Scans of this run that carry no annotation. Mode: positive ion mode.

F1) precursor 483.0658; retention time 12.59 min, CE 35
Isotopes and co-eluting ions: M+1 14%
334.995: 100, 336.103: 4, 272.955: 4

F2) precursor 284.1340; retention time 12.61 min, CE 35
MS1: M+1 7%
105.082: 100, 266.705: 44, 86.933: 21, 265.782: 6

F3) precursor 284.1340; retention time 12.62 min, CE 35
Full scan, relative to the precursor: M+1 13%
105.059: 100, 266.788: 43, 87.008: 23, 266.038: 7

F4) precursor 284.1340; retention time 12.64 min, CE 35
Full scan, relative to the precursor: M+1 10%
104.950: 100, 87.060: 19

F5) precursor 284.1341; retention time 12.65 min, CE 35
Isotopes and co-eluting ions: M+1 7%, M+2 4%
104.972: 100, 266.752: 44, 86.968: 21

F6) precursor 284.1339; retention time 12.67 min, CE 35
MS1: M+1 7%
105.046: 100, 87.006: 21

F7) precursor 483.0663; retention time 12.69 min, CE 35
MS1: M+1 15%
334.930: 100, 336.021: 6, 272.956: 4

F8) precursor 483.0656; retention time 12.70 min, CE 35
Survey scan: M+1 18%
334.998: 100, 335.987: 6, 272.960: 5

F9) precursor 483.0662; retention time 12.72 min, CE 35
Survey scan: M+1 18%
334.976: 100, 272.947: 4

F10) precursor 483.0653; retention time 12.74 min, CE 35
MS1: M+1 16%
334.993: 100, 273.015: 4

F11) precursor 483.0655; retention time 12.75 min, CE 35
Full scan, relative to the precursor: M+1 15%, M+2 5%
335.021: 100, 335.995: 6, 272.926: 4

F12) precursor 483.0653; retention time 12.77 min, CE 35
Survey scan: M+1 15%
334.953: 100, 272.998: 4

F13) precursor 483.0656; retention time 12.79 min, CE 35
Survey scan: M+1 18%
335.008: 100, 336.033: 5, 273.006: 3

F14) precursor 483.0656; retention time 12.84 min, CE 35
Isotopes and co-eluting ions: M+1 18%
334.973: 100, 336.059: 5, 273.054: 4

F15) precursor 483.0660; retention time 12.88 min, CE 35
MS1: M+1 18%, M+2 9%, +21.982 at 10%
334.945: 100, 336.032: 8, 334.197: 6, 272.984: 4

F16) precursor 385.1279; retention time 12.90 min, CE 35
250.068: 100, 136.074: 72, 133.999: 46, 251.119: 9, 232.079: 7, 137.119: 6

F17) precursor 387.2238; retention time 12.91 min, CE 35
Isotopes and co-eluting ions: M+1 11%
343.163: 100, 369.263: 50, 189.147: 46, 155.097: 24, 199.162: 21, 344.180: 18, 172.096: 14, 370.256: 11, 325.260: 10, 136.031: 9, 328.229: 8, 251.163: 6, 250.035: 5, 284.127: 5, 272.142: 5, 351.160: 4, 190.046: 4, 137.070: 4, 246.139: 3, 270.175: 3, 252.225: 3, 326.301: 3, 296.170: 3

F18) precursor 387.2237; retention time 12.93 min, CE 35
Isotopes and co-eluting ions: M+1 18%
343.199: 100, 369.257: 51, 189.086: 46, 155.041: 26, 199.174: 22, 344.161: 18, 172.094: 14, 325.217: 10, 370.335: 10, 328.310: 9, 136.081: 6, 190.173: 5, 284.280: 5, 270.191: 4, 251.111: 4, 250.126: 4

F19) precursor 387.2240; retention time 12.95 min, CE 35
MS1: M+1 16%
343.256: 100, 189.115: 48, 369.191: 48, 155.075: 24, 199.013: 21, 344.221: 15, 172.166: 12, 325.225: 10, 370.191: 10, 328.280: 8, 284.253: 6, 272.245: 5, 270.250: 4, 296.259: 4, 200.132: 4, 246.123: 4, 190.198: 4

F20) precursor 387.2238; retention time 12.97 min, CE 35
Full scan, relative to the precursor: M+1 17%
343.164: 100, 369.198: 49, 189.096: 41, 155.117: 25, 199.118: 23, 344.138: 16, 172.096: 14, 370.287: 10, 328.310: 9, 325.216: 8, 284.127: 5, 296.208: 4, 190.117: 4, 270.271: 3, 272.119: 3

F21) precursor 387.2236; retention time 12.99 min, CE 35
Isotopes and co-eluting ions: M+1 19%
343.211: 100, 369.261: 44, 189.120: 42, 155.173: 20, 199.168: 18, 344.288: 14, 172.170: 13, 325.288: 9, 370.427: 9, 328.299: 8, 284.190: 7, 190.222: 5, 272.186: 4, 270.257: 4, 296.262: 3

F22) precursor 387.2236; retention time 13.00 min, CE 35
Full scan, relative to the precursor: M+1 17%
343.219: 100, 369.219: 51, 189.120: 48, 155.117: 29, 199.141: 22, 344.222: 15, 172.117: 12, 370.212: 9, 328.246: 8, 325.251: 8, 284.337: 6, 270.210: 5, 272.209: 4, 296.157: 3

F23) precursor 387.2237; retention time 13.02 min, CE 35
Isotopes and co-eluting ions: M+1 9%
343.213: 100, 369.208: 51, 189.117: 46, 155.037: 22, 199.112: 22, 344.271: 14, 172.051: 13, 370.330: 10, 325.264: 10, 328.190: 9, 284.127: 4, 190.221: 4, 270.241: 4, 296.123: 4, 272.192: 4, 351.336: 4, 246.197: 4, 156.000: 3

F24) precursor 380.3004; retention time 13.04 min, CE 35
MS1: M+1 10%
249.077: 100, 172.983: 7, 250.048: 6, 132.045: 3

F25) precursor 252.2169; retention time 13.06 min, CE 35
207.072: 100, 235.057: 9, 208.152: 8, 132.076: 5, 234.259: 5, 175.086: 4, 197.178: 3

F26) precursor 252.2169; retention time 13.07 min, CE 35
207.057: 100, 208.162: 11, 235.117: 8, 234.199: 5, 132.102: 4, 175.019: 3

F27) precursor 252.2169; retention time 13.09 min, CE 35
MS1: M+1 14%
207.110: 100, 235.025: 14, 208.210: 10, 174.927: 6, 234.238: 5, 131.031: 3, 132.055: 3

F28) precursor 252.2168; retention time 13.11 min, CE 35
207.107: 100, 208.128: 11, 235.082: 9, 234.125: 6, 175.031: 4, 130.972: 3

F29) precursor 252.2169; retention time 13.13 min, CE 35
207.107: 100, 234.970: 12, 208.140: 7, 174.861: 7, 234.008: 4, 130.980: 4

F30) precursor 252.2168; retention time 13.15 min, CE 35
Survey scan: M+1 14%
207.040: 100, 234.983: 12, 208.169: 9, 234.168: 6, 175.137: 3

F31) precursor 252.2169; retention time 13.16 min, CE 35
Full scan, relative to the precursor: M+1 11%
207.046: 100, 235.071: 11, 208.176: 8, 234.151: 6

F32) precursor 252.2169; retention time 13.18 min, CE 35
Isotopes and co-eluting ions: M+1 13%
207.103: 100, 208.246: 10, 235.040: 9, 234.241: 5

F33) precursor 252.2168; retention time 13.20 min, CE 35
207.129: 100, 208.139: 10, 235.193: 8, 175.134: 5, 206.205: 3

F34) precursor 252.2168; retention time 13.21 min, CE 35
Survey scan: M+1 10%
207.068: 100, 208.208: 8, 235.057: 7, 234.028: 5, 175.155: 3

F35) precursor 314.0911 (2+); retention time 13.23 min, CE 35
369.092: 100, 130.011: 94, 305.511: 85, 498.090: 68, 249.571: 64, 276.748: 27, 282.564: 24, 250.234: 19, 240.734: 18, 499.091: 16, 283.235: 15, 371.169: 14, 306.154: 13, 370.064: 13, 500.200: 9, 306.778: 8, 538.187: 7, 131.092: 6, 273.736: 6, 552.082: 6, 423.199: 6, 409.165: 6, 296.379: 5, 269.415: 3

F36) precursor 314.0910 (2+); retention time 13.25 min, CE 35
369.094: 100, 130.044: 83, 305.609: 79, 498.046: 58, 249.532: 47, 282.745: 42, 276.650: 19, 250.187: 18, 240.492: 14, 370.120: 13, 499.071: 12, 371.086: 12, 273.533: 11, 409.107: 9, 241.122: 8, 500.180: 8, 552.314: 6, 538.133: 6, 423.334: 6, 130.947: 5, 322.183: 5, 269.481: 5, 267.550: 4, 274.326: 4, 480.130: 4, 283.629: 3

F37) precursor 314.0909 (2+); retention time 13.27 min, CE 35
369.095: 100, 305.653: 77, 130.016: 76, 249.614: 69, 498.129: 56, 282.725: 40, 276.592: 17, 240.798: 16, 370.188: 15, 499.222: 12, 273.769: 10, 371.171: 7, 538.172: 7, 277.299: 6, 423.142: 5, 409.087: 5, 500.267: 5, 296.258: 4, 480.100: 4, 552.234: 4, 250.768: 4, 190.948: 3, 131.019: 3

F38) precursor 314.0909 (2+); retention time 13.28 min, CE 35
369.109: 100, 130.019: 84, 249.684: 77, 498.123: 57, 305.496: 57, 282.627: 33, 306.287: 21, 240.743: 17, 276.726: 16, 370.169: 15, 371.108: 11, 283.238: 10, 273.753: 9, 538.096: 7, 552.122: 7, 499.151: 7, 250.584: 7, 409.158: 6, 296.941: 5, 500.172: 5, 322.094: 5, 423.148: 5, 231.066: 4, 131.088: 4, 243.079: 3, 480.157: 3, 539.142: 3

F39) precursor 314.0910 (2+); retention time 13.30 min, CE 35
369.087: 100, 129.985: 92, 249.798: 82, 305.631: 79, 498.133: 73, 282.650: 39, 370.106: 22, 240.741: 19, 276.590: 14, 499.213: 12, 409.107: 10, 273.642: 10, 500.164: 9, 371.210: 9, 131.027: 9, 250.619: 7, 537.983: 7, 423.008: 6, 283.721: 6, 306.773: 5, 277.559: 5, 552.153: 4, 231.224: 4, 296.910: 4, 480.246: 3, 539.128: 3

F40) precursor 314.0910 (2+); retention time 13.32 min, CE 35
369.081: 100, 130.056: 96, 305.529: 68, 498.073: 64, 249.492: 48, 282.571: 29, 250.361: 20, 273.443: 14, 306.241: 13, 370.138: 13, 499.101: 12, 276.697: 12, 240.590: 11, 538.283: 9, 552.169: 8, 283.389: 7, 371.136: 7, 296.123: 7, 409.061: 7, 297.288: 5, 241.215: 4, 500.055: 4, 257.187: 3, 274.105: 3, 480.142: 3

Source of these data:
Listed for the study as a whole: Lotus japonicus, blank sample
Mass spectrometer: LTQ-FT (Thermo Fisher Scientific)
Run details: organism: Lotus japonicus; ecotype: MG-20; tissue: flower
Study: Lotus japonicus flower metabolite analysis
Repository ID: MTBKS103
